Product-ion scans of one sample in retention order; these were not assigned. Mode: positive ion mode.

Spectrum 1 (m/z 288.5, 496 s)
271.4 / 20, 257.4 / 30, 239.4 / 48, 221.3 / 25, 203.3 / 23, 193.3 / 100, 175.3 / 42, 157.3 / 15, 147.3 / 8, 133.2 / 22, 131.2 / 5, 125.2 / 7, 123.2 / 7, 121.2 / 8, 101.1 / 3, 95.2 / 5, 93.2 / 6, 91.1 / 6

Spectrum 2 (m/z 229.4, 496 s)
229.4 / 80, 211.3 / 23, 193.3 / 10, 175.3 / 30, 165.3 / 47, 157.3 / 24, 147.3 / 100, 133.2 / 11, 123.2 / 25, 121.2 / 18, 119.2 / 24, 105.2 / 21, 97.2 / 9, 91.1 / 18, 81.2 / 38, 67.1 / 13, 55.1 / 6

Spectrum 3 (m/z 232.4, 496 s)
215.3 / 29, 201.3 / 83, 197.3 / 28, 183.3 / 10, 165.3 / 72, 155.3 / 5, 147.2 / 23, 137.2 / 91, 123.2 / 3, 119.2 / 100, 109.2 / 13, 105.2 / 2, 101.1 / 7, 95.2 / 17, 93.2 / 9, 91.1 / 13, 69.1 / 1, 67.1 / 6, 55.1 / 2

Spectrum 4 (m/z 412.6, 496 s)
397.6 / 67, 397.5 / 56, 379.6 / 100, 379.5 / 44, 365.5 / 62, 365.5 / 57, 361.5 / 43, 351.5 / 37, 347.5 / 57, 337.5 / 51, 333.5 / 34, 319.5 / 52, 319.4 / 43, 301.4 / 42, 183.3 / 87, 165.3 / 40

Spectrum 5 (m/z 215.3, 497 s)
215.3 / 2, 201.3 / 30, 197.3 / 7, 183.3 / 4, 165.3 / 41, 155.3 / 3, 147.2 / 20, 137.2 / 79, 123.2 / 4, 119.2 / 100, 109.2 / 14, 105.2 / 2, 101.1 / 6, 95.2 / 22, 93.2 / 13, 91.1 / 24, 69.1 / 2, 67.1 / 9, 55.1 / 3

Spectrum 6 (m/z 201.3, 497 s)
201.3 / 46, 183.3 / 9, 165.3 / 12, 155.3 / 5, 147.2 / 13, 137.2 / 86, 123.2 / 5, 119.2 / 100, 109.2 / 25, 105.2 / 3, 101.1 / 12, 95.2 / 40, 93.2 / 23, 91.1 / 34, 85.1 / 2, 81.2 / 3, 79.1 / 2, 69.1 / 1, 67.1 / 14, 55.1 / 6

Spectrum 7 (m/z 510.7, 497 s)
510.7 / 43, 494.7 / 36, 493.7 / 65, 479.7 / 14, 476.7 / 36, 475.7 / 100, 462.6 / 26, 461.6 / 52, 457.6 / 41, 447.6 / 33, 443.6 / 52, 433.6 / 31, 429.6 / 29, 415.6 / 37, 401.6 / 29, 397.6 / 36

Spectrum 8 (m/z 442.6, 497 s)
442.7 / 13, 442.6 / 27, 425.7 / 64, 425.6 / 66, 407.6 / 25, 407.6 / 76, 393.5 / 64, 393.5 / 24, 379.6 / 28, 375.5 / 54, 365.5 / 39, 357.5 / 24, 347.5 / 43, 329.5 / 31, 315.4 / 32, 287.4 / 29, 175.3 / 51, 117.2 / 100

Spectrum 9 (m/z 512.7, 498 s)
512.8 / 27, 512.7 / 27, 496.7 / 30, 495.7 / 57, 495.7 / 59, 478.7 / 29, 477.7 / 100, 477.6 / 78, 463.7 / 46, 463.6 / 78, 459.7 / 57, 459.6 / 26, 449.6 / 33, 445.6 / 53, 445.6 / 52, 435.6 / 37, 431.6 / 40, 417.6 / 37, 417.6 / 50, 399.6 / 33, 385.5 / 28, 371.5 / 29

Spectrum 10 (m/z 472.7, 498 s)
472.8 / 19, 472.7 / 13, 455.7 / 17, 455.6 / 50, 438.6 / 28, 437.7 / 36, 437.6 / 100, 423.6 / 73, 423.5 / 30, 419.6 / 32, 405.6 / 69, 391.6 / 31, 391.5 / 29, 387.5 / 31, 377.5 / 50, 373.5 / 27, 363.5 / 31, 359.5 / 35, 345.5 / 41, 317.5 / 31

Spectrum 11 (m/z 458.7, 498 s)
458.7 / 20, 458.7 / 15, 441.6 / 31, 441.6 / 62, 423.6 / 64, 423.6 / 100, 409.6 / 38, 409.6 / 98, 395.6 / 40, 391.6 / 31, 391.5 / 84, 381.5 / 45, 377.5 / 30, 363.5 / 63, 349.5 / 34, 345.5 / 37, 331.4 / 42, 303.4 / 38

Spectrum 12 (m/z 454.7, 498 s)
439.6 / 80, 439.6 / 41, 421.6 / 100, 421.6 / 53, 407.6 / 74, 407.5 / 52, 403.6 / 54, 393.6 / 37, 389.5 / 86, 389.5 / 38, 379.5 / 39, 361.5 / 53, 361.5 / 44, 347.5 / 41, 343.5 / 51, 329.5 / 45

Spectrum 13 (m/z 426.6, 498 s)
426.7 / 37, 426.6 / 34, 426.6 / 29, 409.6 / 90, 409.6 / 57, 391.6 / 100, 391.5 / 38, 377.5 / 75, 377.5 / 39, 373.5 / 32, 363.5 / 40, 359.5 / 53, 349.5 / 29, 349.5 / 42, 345.5 / 31, 331.5 / 53, 331.4 / 29

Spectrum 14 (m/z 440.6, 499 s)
440.7 / 100, 440.7 / 12, 440.6 / 25, 423.6 / 33, 423.6 / 62, 405.6 / 45, 405.6 / 54, 391.6 / 20, 391.5 / 49, 377.5 / 23, 373.5 / 23, 373.5 / 24, 363.5 / 28, 359.5 / 20, 345.5 / 21, 345.5 / 30, 331.4 / 23, 316.4 / 37

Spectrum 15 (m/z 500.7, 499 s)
500.8 / 26, 484.7 / 28, 483.7 / 41, 483.7 / 64, 466.7 / 24, 466.6 / 39, 465.7 / 94, 465.6 / 100, 451.6 / 57, 451.6 / 91, 447.6 / 45, 437.6 / 42, 433.6 / 72, 433.6 / 57, 419.6 / 37, 415.6 / 39, 405.6 / 40, 405.6 / 68, 391.5 / 45, 387.6 / 39, 373.5 / 36, 345.5 / 42

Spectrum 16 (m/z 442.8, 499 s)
442.7 / 7, 426.7 / 13, 425.7 / 70, 425.6 / 16, 407.6 / 23, 393.5 / 21, 393.5 / 9, 375.5 / 15, 365.5 / 11, 347.5 / 16, 333.5 / 12, 329.5 / 9, 315.4 / 9, 287.4 / 10, 251.4 / 11, 233.4 / 27, 175.3 / 51, 117.2 / 100, 115.2 / 10

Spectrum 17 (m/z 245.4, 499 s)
214.2 / 2, 213.3 / 8, 199.3 / 13, 186.2 / 1, 181.3 / 100, 167.3 / 4, 163.2 / 6, 153.2 / 45, 139.2 / 17, 135.2 / 51, 119.2 / 4, 117.2 / 5, 111.2 / 5, 109.2 / 5, 107.2 / 6, 93.2 / 19, 79.1 / 3, 67.1 / 5, 55.1 / 2

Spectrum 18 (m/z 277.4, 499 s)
277.4 / 5, 259.4 / 2, 231.4 / 3, 217.3 / 3, 217.3 / 3, 203.3 / 2, 203.3 / 4, 203.3 / 2, 185.2 / 2, 175.3 / 2, 173.3 / 2, 157.3 / 2, 157.2 / 100, 157.2 / 3, 145.2 / 2, 139.1 / 5, 133.2 / 22, 129.1 / 11, 115.2 / 6, 111.1 / 2, 105.1 / 6, 69.1 / 2

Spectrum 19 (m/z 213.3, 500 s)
199.3 / 9, 181.3 / 100, 163.2 / 8, 153.2 / 86, 139.2 / 21, 135.2 / 63, 125.2 / 6, 117.2 / 10, 111.2 / 10, 111.2 / 9, 109.2 / 8, 107.2 / 10, 93.2 / 26, 91.1 / 7, 79.1 / 7, 67.1 / 9, 55.1 / 7

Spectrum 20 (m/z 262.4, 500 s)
213.3 / 34, 199.3 / 16, 181.3 / 100, 167.3 / 3, 163.2 / 5, 153.2 / 25, 139.2 / 12, 135.2 / 31, 129.2 / 3, 119.2 / 3, 117.2 / 2, 111.2 / 2, 109.2 / 3, 107.2 / 3, 93.2 / 10, 67.1 / 2

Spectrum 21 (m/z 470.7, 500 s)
470.7 / 27, 470.7 / 42, 453.7 / 49, 453.6 / 83, 435.6 / 100, 435.6 / 99, 421.6 / 59, 421.6 / 93, 417.6 / 52, 403.6 / 62, 403.5 / 64, 393.5 / 44, 389.5 / 36, 375.6 / 37, 375.5 / 60, 361.5 / 48, 357.5 / 39, 343.5 / 36, 315.4 / 36

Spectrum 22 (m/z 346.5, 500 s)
346.6 / 8, 346.6 / 8, 346.5 / 100, 346.5 / 6, 329.5 / 15, 329.5 / 5, 328.5 / 18, 298.5 / 11, 297.4 / 6, 194.3 / 39, 176.2 / 74, 159.2 / 15, 158.2 / 18, 135.3 / 5, 128.2 / 35, 117.2 / 4, 111.2 / 7, 110.2 / 25, 61.1 / 13

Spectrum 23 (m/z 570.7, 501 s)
570.9 / 7, 570.9 / 7, 553.8 / 7, 535.8 / 8, 535.7 / 19, 521.7 / 11, 503.7 / 7, 503.7 / 15, 457.6 / 10, 443.6 / 8, 423.5 / 8, 391.5 / 11, 293.4 / 13, 261.3 / 13, 243.3 / 34, 173.5 / 10, 173.5 / 10, 163.2 / 19, 131.2 / 12, 113.1 / 100, 103.1 / 78, 85.1 / 11

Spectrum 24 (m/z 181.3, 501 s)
181.3 / 47, 163.2 / 10, 153.2 / 100, 140.1 / 6, 139.2 / 16, 135.2 / 60, 125.2 / 17, 121.2 / 7, 117.2 / 18, 117.1 / 12, 111.2 / 13, 111.2 / 29, 107.2 / 15, 107.2 / 7, 99.1 / 3, 93.2 / 36, 91.1 / 13, 79.1 / 22, 69.1 / 2, 67.1 / 13, 58.0 / 3, 55.1 / 20

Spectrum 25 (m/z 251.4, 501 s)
251.4 / 100, 233.3 / 41, 219.3 / 18, 209.3 / 58, 205.3 / 19, 193.3 / 44, 191.3 / 44, 173.5 / 29, 173.3 / 22, 163.3 / 19, 163.2 / 18, 149.2 / 17, 145.2 / 18, 135.2 / 31, 125.1 / 47, 95.2 / 17, 95.1 / 17, 69.1 / 9, 59.1 / 30

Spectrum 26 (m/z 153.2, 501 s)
153.2 / 100, 146.9 / 5, 146.8 / 6, 146.8 / 4, 135.2 / 14, 125.2 / 10, 125.2 / 21, 111.2 / 11, 111.2 / 11, 107.2 / 15, 107.2 / 9, 100.6 / 15, 95.1 / 17, 93.2 / 29, 89.1 / 13, 83.1 / 9, 81.2 / 11, 79.1 / 21, 69.1 / 6, 67.1 / 31, 55.1 / 17, 55.1 / 11

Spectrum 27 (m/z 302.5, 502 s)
267.4 / 37, 235.4 / 100, 217.3 / 44, 209.3 / 14, 207.3 / 12, 201.3 / 9, 191.3 / 8, 189.3 / 21, 177.3 / 33, 175.3 / 24, 171.3 / 12, 165.3 / 12, 151.2 / 9, 149.2 / 18, 99.1 / 22, 95.1 / 80

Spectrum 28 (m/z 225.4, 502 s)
225.4 / 58, 225.4 / 100, 225.4 / 29, 207.3 / 33, 197.3 / 83, 165.3 / 36, 162.1 / 16, 142.1 / 10, 137.2 / 30, 125.2 / 31, 119.2 / 33, 118.1 / 37, 117.1 / 10, 114.1 / 19, 109.2 / 31, 107.2 / 36, 105.2 / 34, 93.2 / 32, 91.1 / 30, 81.2 / 31, 57.1 / 74

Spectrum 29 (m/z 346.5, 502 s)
346.6 / 21, 346.5 / 100, 346.5 / 10, 329.5 / 18, 329.5 / 13, 328.5 / 19, 298.5 / 10, 297.4 / 14, 269.4 / 11, 251.4 / 11, 219.3 / 13, 194.3 / 37, 176.2 / 74, 159.2 / 17, 158.2 / 17, 128.2 / 33, 110.2 / 24, 61.1 / 12

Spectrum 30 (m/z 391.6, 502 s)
391.6 / 27, 391.5 / 28, 375.6 / 16, 375.5 / 12, 373.5 / 14, 359.5 / 12, 345.5 / 9, 341.5 / 9, 331.5 / 10, 313.5 / 12, 285.4 / 11, 271.4 / 9, 271.4 / 9, 253.4 / 10, 173.5 / 11, 167.2 / 11, 149.2 / 100, 71.2 / 9

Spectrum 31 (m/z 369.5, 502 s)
353.5 / 45, 337.5 / 17, 335.5 / 35, 321.5 / 25, 319.4 / 19, 307.5 / 30, 295.4 / 31, 293.4 / 19, 291.4 / 23, 277.4 / 19, 275.4 / 21, 263.4 / 100, 262.4 / 32, 247.4 / 18, 231.3 / 25, 217.3 / 18

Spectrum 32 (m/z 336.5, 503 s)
336.5 / 9, 320.5 / 13, 319.5 / 98, 302.4 / 14, 301.4 / 100, 283.4 / 13, 273.4 / 14, 259.4 / 27, 259.4 / 14, 257.4 / 7, 255.4 / 42, 241.4 / 31, 231.4 / 6, 227.4 / 7, 213.3 / 16, 199.3 / 14

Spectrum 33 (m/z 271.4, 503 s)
271.3 / 4, 271.3 / 5, 239.4 / 100, 221.3 / 53, 211.3 / 16, 203.3 / 65, 193.3 / 58, 179.3 / 46, 175.3 / 58, 167.2 / 16, 157.3 / 20, 137.2 / 26, 133.2 / 20, 123.2 / 22, 121.2 / 64, 111.2 / 30, 109.2 / 19, 107.2 / 24, 101.1 / 22, 85.1 / 10

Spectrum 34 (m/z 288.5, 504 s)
239.4 / 100, 221.3 / 23, 211.3 / 6, 203.3 / 26, 193.3 / 22, 185.3 / 5, 179.3 / 9, 175.3 / 18, 167.2 / 5, 157.3 / 6, 137.2 / 6, 123.2 / 5, 121.2 / 25, 111.2 / 8, 109.2 / 4, 107.2 / 4, 101.1 / 7, 85.1 / 3

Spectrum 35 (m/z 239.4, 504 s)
239.4 / 42, 239.4 / 100, 221.3 / 30, 207.3 / 63, 203.3 / 40, 193.3 / 41, 179.3 / 66, 175.3 / 51, 161.3 / 42, 157.3 / 20, 137.2 / 26, 133.2 / 22, 123.2 / 21, 123.2 / 41, 121.2 / 43, 111.2 / 38, 101.1 / 17, 95.1 / 20, 85.1 / 10, 55.1 / 15

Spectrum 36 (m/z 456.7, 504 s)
456.7 / 27, 439.6 / 80, 439.6 / 47, 421.6 / 100, 421.6 / 46, 407.6 / 71, 407.5 / 52, 403.6 / 44, 389.5 / 75, 379.6 / 35, 375.6 / 33, 375.5 / 30, 361.5 / 47, 361.5 / 34, 347.5 / 31, 343.5 / 35, 329.5 / 34

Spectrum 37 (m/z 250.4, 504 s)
250.4 / 100, 250.4 / 4, 232.4 / 2, 194.2 / 1, 191.3 / 13, 190.3 / 41, 182.2 / 9, 176.3 / 6, 173.5 / 2, 172.3 / 5, 162.3 / 10, 162.3 / 11, 148.3 / 4, 134.2 / 8, 134.2 / 1, 105.1 / 1, 97.2 / 19, 94.2 / 3, 69.1 / 13, 57.1 / 3

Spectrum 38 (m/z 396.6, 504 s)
396.6 / 34, 396.6 / 32, 379.6 / 100, 379.5 / 49, 361.5 / 84, 347.5 / 52, 347.5 / 36, 333.5 / 40, 333.5 / 31, 333.4 / 18, 329.5 / 36, 319.5 / 46, 319.4 / 32, 315.5 / 35, 305.4 / 28, 301.4 / 50, 287.4 / 32, 265.3 / 33, 127.2 / 23

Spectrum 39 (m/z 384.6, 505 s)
367.5 / 92, 367.5 / 66, 349.5 / 99, 335.5 / 76, 335.4 / 64, 331.5 / 37, 321.5 / 45, 321.5 / 40, 317.5 / 66, 307.5 / 100, 307.4 / 60, 289.4 / 52, 289.4 / 43, 275.4 / 38, 229.3 / 37, 219.3 / 36

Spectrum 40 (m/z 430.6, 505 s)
430.7 / 38, 413.6 / 58, 395.6 / 100, 395.5 / 31, 381.5 / 88, 381.5 / 41, 367.5 / 36, 363.5 / 76, 353.5 / 40, 349.5 / 31, 345.5 / 31, 335.5 / 51, 331.4 / 31, 321.5 / 40, 317.5 / 36, 303.4 / 44, 275.4 / 31

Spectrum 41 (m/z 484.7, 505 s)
470.7 / 17, 469.7 / 43, 451.7 / 25, 451.6 / 100, 451.6 / 57, 437.6 / 72, 437.6 / 62, 433.7 / 20, 433.6 / 42, 419.6 / 68, 419.5 / 44, 405.6 / 38, 401.6 / 44, 391.6 / 53, 391.5 / 43, 387.5 / 42, 377.5 / 39, 373.5 / 42, 359.5 / 40, 173.5 / 41

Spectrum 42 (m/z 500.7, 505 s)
500.8 / 27, 500.7 / 20, 483.7 / 42, 483.7 / 42, 466.7 / 25, 466.6 / 35, 465.7 / 100, 465.6 / 92, 452.6 / 34, 451.6 / 61, 451.6 / 86, 447.6 / 42, 433.6 / 51, 433.6 / 69, 419.6 / 36, 415.6 / 34, 405.6 / 38, 405.6 / 61, 401.6 / 34, 391.5 / 39, 387.6 / 37, 373.5 / 42

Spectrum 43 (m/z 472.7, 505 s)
472.8 / 13, 472.7 / 14, 455.7 / 18, 455.6 / 55, 438.6 / 28, 437.6 / 35, 437.6 / 100, 423.6 / 82, 419.6 / 41, 409.6 / 26, 405.6 / 27, 405.6 / 70, 391.6 / 28, 391.5 / 28, 377.5 / 56, 373.5 / 28, 363.5 / 30, 359.5 / 36, 345.5 / 42

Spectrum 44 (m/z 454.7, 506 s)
454.7 / 18, 454.7 / 42, 437.7 / 50, 437.6 / 100, 422.7 / 33, 419.6 / 59, 419.6 / 95, 405.6 / 83, 401.6 / 30, 391.6 / 37, 387.6 / 28, 387.5 / 55, 377.5 / 51, 373.5 / 30, 359.5 / 54, 345.5 / 35, 341.5 / 33, 327.4 / 34, 299.4 / 33, 285.4 / 27

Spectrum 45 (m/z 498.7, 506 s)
482.7 / 28, 481.7 / 62, 481.6 / 34, 464.7 / 32, 463.7 / 42, 463.7 / 100, 463.6 / 35, 450.6 / 30, 449.6 / 64, 449.6 / 45, 445.7 / 33, 445.6 / 37, 435.6 / 31, 435.6 / 29, 431.6 / 58, 431.6 / 36, 417.6 / 27, 413.6 / 35, 403.6 / 48, 389.5 / 33, 385.5 / 42, 371.5 / 32

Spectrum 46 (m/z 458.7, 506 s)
458.7 / 19, 441.6 / 63, 423.6 / 60, 423.6 / 74, 409.6 / 32, 409.6 / 100, 405.6 / 34, 395.6 / 32, 391.6 / 49, 391.5 / 72, 381.5 / 40, 377.5 / 32, 363.5 / 57, 349.5 / 37, 331.4 / 44, 303.4 / 31, 285.4 / 29

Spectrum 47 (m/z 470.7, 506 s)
470.7 / 15, 470.7 / 27, 453.7 / 44, 453.6 / 44, 435.6 / 71, 435.6 / 64, 421.6 / 49, 421.6 / 63, 417.6 / 34, 407.6 / 33, 403.6 / 47, 403.5 / 41, 393.5 / 30, 389.5 / 27, 375.6 / 34, 375.5 / 42, 361.5 / 29, 357.5 / 32, 215.3 / 100

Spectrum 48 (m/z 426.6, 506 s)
411.6 / 40, 411.6 / 99, 393.6 / 68, 393.5 / 94, 379.6 / 46, 379.5 / 100, 365.5 / 44, 361.5 / 49, 361.5 / 58, 351.5 / 58, 347.5 / 38, 333.5 / 70, 319.4 / 51, 315.4 / 36, 301.4 / 45, 273.4 / 41

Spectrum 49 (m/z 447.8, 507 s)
447.8 / 100, 447.7 / 8, 447.6 / 5, 447.6 / 8, 431.6 / 4, 430.7 / 4, 429.7 / 18, 399.6 / 4, 399.5 / 3, 381.5 / 6, 261.4 / 3, 216.4 / 14, 210.4 / 5, 184.3 / 11, 173.5 / 5, 170.3 / 4, 161.3 / 3, 161.3 / 3, 127.2 / 2, 107.2 / 3, 95.2 / 3

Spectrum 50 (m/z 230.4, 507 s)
230.4 / 10, 213.4 / 17, 198.3 / 97, 195.3 / 100, 189.2 / 4, 177.3 / 31, 170.3 / 43, 167.3 / 13, 149.3 / 18, 146.8 / 4, 135.3 / 17, 128.1 / 4, 125.2 / 10, 123.2 / 30, 119.2 / 9, 107.2 / 15, 93.2 / 10, 72.1 / 25, 57.1 / 12

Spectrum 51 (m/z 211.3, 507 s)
211.3 / 58, 193.3 / 33, 173.5 / 22, 151.3 / 100, 151.2 / 30, 147.3 / 19, 135.2 / 18, 133.2 / 31, 129.1 / 5, 123.2 / 21, 115.2 / 7, 115.1 / 6, 109.2 / 19, 107.2 / 19, 105.2 / 16, 95.2 / 16, 93.2 / 17, 87.1 / 19, 81.2 / 30, 69.1 / 5, 55.1 / 13

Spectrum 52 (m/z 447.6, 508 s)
447.8 / 100, 447.7 / 12, 447.7 / 5, 447.6 / 24, 447.6 / 24, 431.6 / 7, 431.6 / 9, 430.6 / 7, 429.7 / 19, 429.7 / 3, 429.6 / 7, 415.6 / 6, 412.6 / 6, 399.6 / 6, 399.5 / 6, 398.5 / 6, 381.5 / 8, 380.5 / 6, 369.5 / 5, 216.4 / 25, 184.3 / 10

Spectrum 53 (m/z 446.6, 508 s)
431.6 / 40, 431.6 / 47, 430.7 / 12, 417.6 / 20, 416.6 / 15, 413.6 / 21, 413.6 / 15, 399.6 / 15, 389.5 / 15, 381.5 / 22, 371.5 / 17, 349.5 / 16, 321.5 / 19, 303.4 / 15, 243.3 / 15, 216.4 / 100, 173.5 / 29

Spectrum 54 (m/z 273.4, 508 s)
273.4 / 17, 241.3 / 35, 223.3 / 12, 215.3 / 17, 213.3 / 12, 199.3 / 24, 195.3 / 12, 187.2 / 10, 175.2 / 14, 173.5 / 13, 171.3 / 100, 163.2 / 25, 157.2 / 15, 157.2 / 19, 153.2 / 46, 135.2 / 45, 125.2 / 50, 111.2 / 57, 111.2 / 58, 107.2 / 32

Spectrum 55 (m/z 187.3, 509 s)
187.3 / 15, 187.3 / 39, 187.3 / 65, 187.3 / 11, 172.3 / 10, 159.3 / 12, 159.2 / 5, 146.9 / 5, 146.8 / 5, 145.2 / 15, 137.2 / 18, 131.2 / 11, 127.2 / 9, 123.2 / 5, 120.1 / 5, 109.2 / 19, 88.1 / 100, 85.1 / 26, 83.2 / 25, 81.2 / 16, 67.1 / 16, 55.1 / 21

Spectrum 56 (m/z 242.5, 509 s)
242.5 / 100, 229.3 / 1, 186.4 / 11, 184.4 / 5, 179.3 / 1, 158.2 / 1, 142.3 / 21, 133.2 / 1, 132.1 / 1, 130.3 / 2, 100.2 / 3, 57.1 / 1, 55.1 / 1

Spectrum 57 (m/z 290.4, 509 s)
273.4 / 24, 241.3 / 100, 223.3 / 16, 213.3 / 37, 199.3 / 24, 195.3 / 14, 181.3 / 14, 171.3 / 97, 163.2 / 17, 157.2 / 28, 157.2 / 53, 153.2 / 37, 135.2 / 29, 125.2 / 28, 111.2 / 32, 111.2 / 35, 107.2 / 14

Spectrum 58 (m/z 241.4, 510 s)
227.4 / 32, 209.3 / 73, 191.3 / 100, 181.3 / 87, 173.5 / 37, 163.3 / 72, 149.2 / 28, 145.2 / 29, 135.3 / 25, 125.2 / 27, 121.2 / 31, 115.2 / 46, 111.2 / 56, 111.2 / 93, 107.2 / 25, 93.2 / 34, 83.1 / 27, 69.1 / 8, 55.1 / 22

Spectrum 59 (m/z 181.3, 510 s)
181.3 / 100, 181.3 / 13, 163.3 / 17, 153.2 / 9, 145.2 / 10, 140.1 / 25, 135.2 / 9, 123.2 / 9, 121.2 / 25, 121.2 / 11, 117.1 / 43, 112.1 / 5, 111.2 / 18, 107.2 / 14, 99.1 / 10, 93.2 / 23, 83.1 / 15, 81.2 / 13, 79.1 / 14, 67.1 / 11, 58.0 / 10, 55.1 / 6

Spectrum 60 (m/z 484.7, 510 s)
484.7 / 52, 484.7 / 28, 468.7 / 31, 467.7 / 35, 467.7 / 73, 450.6 / 33, 449.7 / 71, 449.6 / 100, 435.6 / 35, 435.6 / 85, 431.6 / 44, 431.6 / 37, 421.6 / 39, 417.6 / 45, 417.6 / 70, 407.6 / 40, 403.6 / 32, 403.5 / 30, 389.5 / 53, 375.5 / 31, 357.5 / 33, 329.5 / 38

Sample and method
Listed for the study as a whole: Synechococcus, environmental samples
Instrument: Orbitrap ID-X
Extract: PPL solid-phase extraction
Method: Orbitrap ID-X, positive mode, MS2
Material: marine dissolved organic matter
Data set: DOM Interlab-LCMS 2021 - lab13
Accession: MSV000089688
